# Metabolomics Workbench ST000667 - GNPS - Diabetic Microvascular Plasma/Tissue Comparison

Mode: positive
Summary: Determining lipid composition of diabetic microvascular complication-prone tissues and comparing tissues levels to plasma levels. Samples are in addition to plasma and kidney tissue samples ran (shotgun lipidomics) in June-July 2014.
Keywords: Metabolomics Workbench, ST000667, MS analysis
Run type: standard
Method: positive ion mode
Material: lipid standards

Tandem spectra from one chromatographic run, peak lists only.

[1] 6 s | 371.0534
* 59.0625, 100
* 101.0674, 7
* 111.0445, 10
* 116.9669, 27
* 129.0524, 20
* 146.8746, 6
* 148.8895, 4
* 184.8576, 5
* 195.0336, 77
* 204.9875, 5
* 222.9961, 4
* 223.0228, 8
* 232.9797, 24
* 232.9944, 4
* 248.9837, 10
* 250.9919, 22
* 251.0269, 6
* 268.2584, 8
* 272.7929, 9
* 289.9445, 6
* 293.0034, 33
* 310.9687, 6
* 310.9893, 34
* 311.0202, 13
* 329.0070, 25
* 343.8578, 21
* 353.9417, 16
* 354.2290, 5
* 354.3412, 7
* 371.0486, 85

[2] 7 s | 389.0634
* 116.9678, 28
* 134.9786, 5
* 195.0353, 100
* 371.0535, 21
* 389.0634, 8

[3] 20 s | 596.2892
* 111.0393, 6
* 155.0605, 25
* 173.0694, 48
* 217.0932, 73
* 235.1033, 5
* 261.1197, 7
* 323.1540, 9
* 345.1340, 24
* 371.1678, 5
* 389.1559, 48
* 433.1801, 100
* 451.1888, 25
* 543.2267, 8
* 561.1667, 8
* 561.2183, 100
* 579.2276, 48
* 587.7411, 5

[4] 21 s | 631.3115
* 111.0444, 3
* 155.0697, 17
* 173.0800, 13
* 208.1026, 2
* 217.1069, 27
* 261.1337, 5
* 316.1524, 5
* 327.1421, 2
* 345.1508, 7
* 389.1833, 12
* 402.1919, 2
* 424.2029, 3
* 433.2059, 19
* 433.2267, 3
* 455.2146, 2
* 477.2318, 10
* 495.1777, 6
* 521.2543, 2
* 527.7502, 3
* 539.2706, 3
* 548.9824, 2
* 549.7808, 2
* 558.7783, 3
* 561.2515, 6
* 570.9578, 2
* 605.2744, 7
* 605.3047, 2
* 613.7903, 4
* 622.7900, 10
* 625.6382, 3
* 626.8163, 2
* 631.3065, 100

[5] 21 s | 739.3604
* 135.0029, 19
* 155.0694, 24
* 173.0797, 22
* 186.9938, 37
* 217.1064, 45
* 246.9505, 37
* 268.9991, 100
* 292.9584, 20
* 299.0090, 54
* 329.0159, 43
* 344.9825, 20
* 389.1814, 29
* 410.9567, 50
* 433.0024, 55
* 433.2060, 63
* 492.9562, 67
* 493.0190, 40
* 515.0089, 28
* 561.2462, 15
* 574.9525, 55
* 575.0264, 66
* 605.2672, 16
* 616.2721, 24
* 649.2797, 16
* 649.3120, 27
* 656.9620, 30
* 657.2705, 21
* 671.2812, 19
* 678.9341, 31
* 679.0153, 16
* 679.0872, 14
* 684.6154, 82
* 684.9530, 37
* 698.2899, 20
* 721.8441, 14
* 736.9316, 16

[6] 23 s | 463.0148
* 135.0024, 77
* 186.9958, 6
* 217.0037, 10
* 217.0820, 11
* 238.9992, 21
* 298.0642, 7
* 299.0088, 100
* 321.0017, 24
* 380.9566, 7
* 381.0793, 7
* 403.0061, 19
* 430.0916, 4
* 463.0125, 44

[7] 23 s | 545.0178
* 135.0020, 39
* 186.9968, 7
* 217.0001, 6
* 217.0165, 5
* 217.0810, 12
* 239.0003, 7
* 268.9973, 15
* 298.9459, 5
* 299.0088, 100
* 320.9943, 5
* 321.0101, 15
* 380.9559, 13
* 381.0160, 17
* 403.0076, 13
* 463.0193, 50
* 484.9387, 8
* 485.0049, 16
* 545.0184, 78

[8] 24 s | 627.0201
* 134.9995, 3
* 135.0077, 11
* 155.0690, 3
* 173.0860, 5
* 268.9997, 6
* 299.0092, 36
* 380.9448, 6
* 380.9751, 2
* 408.9455, 6
* 433.0091, 2
* 462.9537, 17
* 463.0028, 15
* 463.0232, 11
* 544.9605, 9
* 545.0059, 32
* 566.9497, 9
* 577.9006, 7
* 627.0191, 100

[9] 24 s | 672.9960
* 262.9813, 36
* 344.9825, 100
* 426.9867, 14
* 508.9883, 67
* 590.9730, 5
* 591.0021, 10
* 664.8025, 5
* 673.0005, 61

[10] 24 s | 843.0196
* 217.1138, 32
* 218.1131, 65
* 433.0106, 92
* 515.0107, 100
* 675.0193, 57

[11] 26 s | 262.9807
* 82.9993, 5
* 101.0108, 12
* 104.9924, 45
* 119.0217, 2
* 143.0201, 3
* 143.0560, 9
* 161.0642, 3
* 180.9797, 12
* 198.9845, 2
* 203.0748, 6
* 203.1118, 3
* 220.9726, 3
* 245.1251, 4
* 262.9807, 100

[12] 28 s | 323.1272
* 98.9759, 11
* 104.9931, 15
* 147.0415, 11
* 157.0621, 5
* 159.0329, 6
* 160.9800, 5
* 164.9155, 8
* 180.9771, 5
* 203.0718, 11
* 236.9799, 7
* 262.9815, 100
* 263.1061, 5
* 280.9928, 4
* 305.1195, 13
* 323.1248, 51

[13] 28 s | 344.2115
* 133.0844, 2
* 152.0620, 2
* 153.0659, 2
* 215.0269, 3
* 327.0079, 3
* 327.0765, 48
* 327.2109, 6
* 328.1804, 11
* 329.1909, 9
* 344.2118, 100

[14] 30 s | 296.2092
* 59.0623, 1
* 69.0476, 1
* 87.0451, 1
* 88.0754, 1
* 94.0622, 1
* 122.0946, 2
* 131.0619, 2
* 147.0931, 10
* 148.1108, 4
* 149.0227, 19
* 159.0917, 2
* 166.0064, 2
* 173.0946, 1
* 173.1178, 2
* 175.1199, 6
* 184.0160, 4
* 187.9182, 2
* 195.0392, 3
* 205.0859, 2
* 236.1668, 2
* 238.0841, 5
* 238.1430, 2
* 240.0809, 2
* 252.1494, 17
* 266.1719, 3
* 279.1072, 1
* 279.1635, 6
* 279.1873, 1
* 279.2187, 2
* 296.2105, 100

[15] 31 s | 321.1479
* 59.0645, 7
* 59.0704, 3
* 98.9763, 11
* 123.1166, 4
* 145.0635, 12
* 147.0451, 25
* 157.0653, 11
* 170.1301, 9
* 172.9387, 4
* 172.9521, 9
* 180.9753, 2
* 200.9694, 54
* 203.0723, 28
* 217.1176, 18
* 218.9799, 34
* 236.9933, 3
* 238.9948, 33
* 240.9899, 11
* 260.9517, 13
* 260.9796, 23
* 261.0250, 3
* 278.9928, 9
* 302.9239, 9
* 321.1458, 100

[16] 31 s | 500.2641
* 59.0518, 12
* 105.0701, 24
* 117.0914, 17
* 121.0645, 12
* 175.1318, 21
* 233.1757, 17
* 267.1229, 11
* 291.2149, 9
* 387.1776, 89
* 483.3519, 100
* 500.2627, 30

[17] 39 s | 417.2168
* 117.0683, 3
* 119.0855, 62
* 120.0890, 47
* 121.0930, 16
* 135.0794, 5
* 136.0830, 4
* 296.9981, 4
* 315.0084, 4
* 399.2129, 4
* 400.2633, 3
* 417.2176, 100

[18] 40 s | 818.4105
* 119.0856, 11
* 281.1374, 4
* 387.1790, 24
* 404.2055, 15
* 415.2104, 100
* 432.2375, 57
* 818.4072, 29

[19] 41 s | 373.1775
* 59.0628, 100
* 271.9394, 16
* 289.9422, 5
* 357.2163, 7
* 373.1754, 41

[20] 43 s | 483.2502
* 69.0465, 39
* 119.0856, 17
* 135.0817, 4
* 281.1349, 3
* 283.1736, 2
* 284.1778, 2
* 415.2130, 32
* 481.6899, 3
* 483.2470, 100

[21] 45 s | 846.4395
* 119.0855, 10
* 281.1362, 5
* 415.2107, 100
* 432.2368, 41
* 846.4384, 29

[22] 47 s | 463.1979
* 59.0628, 41
* 195.0305, 6
* 216.9525, 3
* 256.9401, 2
* 280.9320, 2
* 296.9052, 2
* 298.9532, 5
* 316.9151, 2
* 317.0131, 2
* 322.9483, 2
* 322.9928, 2
* 341.0203, 4
* 342.0219, 7
* 342.9784, 3
* 358.9510, 3
* 358.9836, 2
* 358.9995, 2
* 360.9956, 2
* 380.9524, 9
* 382.9178, 2
* 400.8799, 2
* 402.9956, 4
* 430.0958, 3
* 446.1196, 6
* 463.1975, 100

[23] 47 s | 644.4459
* 230.2476, 100
* 644.4514, 53

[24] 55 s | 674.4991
* 59.0525, 3
* 117.0881, 3
* 159.1343, 2
* 175.1329, 5
* 233.1714, 6
* 404.2275, 2
* 407.2822, 1
* 614.2501, 3
* 657.4001, 3
* 657.4705, 12
* 657.4971, 2
* 657.5177, 2
* 674.5010, 100

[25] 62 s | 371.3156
* 59.0626, 100
* 111.0472, 6
* 116.9687, 11
* 129.0559, 7
* 130.9628, 6
* 195.0349, 27
* 232.9832, 12
* 250.9935, 20
* 268.2617, 45
* 268.9539, 5
* 275.2878, 13
* 285.8893, 4
* 310.9787, 9
* 311.0036, 7
* 311.0229, 9
* 329.0010, 11
* 353.0581, 4
* 353.9380, 6
* 354.2620, 4
* 371.3208, 18

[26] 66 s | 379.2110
* 149.0242, 16
* 154.9325, 17
* 172.9418, 7
* 196.9398, 8
* 196.9551, 4
* 214.9530, 100
* 217.0171, 4
* 232.9622, 11
* 256.8798, 5
* 256.9663, 26
* 256.9980, 9
* 258.9403, 7
* 258.9652, 24
* 274.9821, 5
* 275.0133, 17
* 318.9634, 12
* 318.9969, 17
* 319.0697, 7
* 319.1457, 7

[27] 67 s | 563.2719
* 59.0621, 13
* 195.0321, 2
* 334.9104, 5
* 336.9111, 3
* 336.9241, 3
* 354.9294, 1
* 398.8773, 3
* 398.9006, 3
* 398.9486, 4
* 414.9179, 1
* 414.9696, 1
* 440.8903, 3
* 440.9674, 1
* 442.9406, 6
* 474.9954, 2
* 483.4001, 4
* 502.9897, 4
* 503.0213, 1
* 503.2856, 3
* 563.2745, 100

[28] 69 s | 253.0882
* 59.0626, 31
* 116.9681, 56
* 134.9777, 4
* 195.0355, 100
* 253.0892, 12

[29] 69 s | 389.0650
* 116.9681, 25
* 152.9865, 4
* 195.0353, 100
* 329.0246, 4
* 371.0529, 27

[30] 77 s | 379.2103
* 149.0237, 15
* 172.9423, 16
* 196.9433, 8
* 214.9534, 100
* 216.9510, 8
* 217.0223, 6
* 232.9646, 20
* 234.9008, 6
* 256.9640, 22
* 257.0004, 8
* 258.9610, 36
* 260.9588, 6
* 274.9691, 12
* 275.0132, 17
* 276.9614, 10
* 276.9817, 6
* 298.9620, 9
* 318.9640, 9
* 319.0025, 18
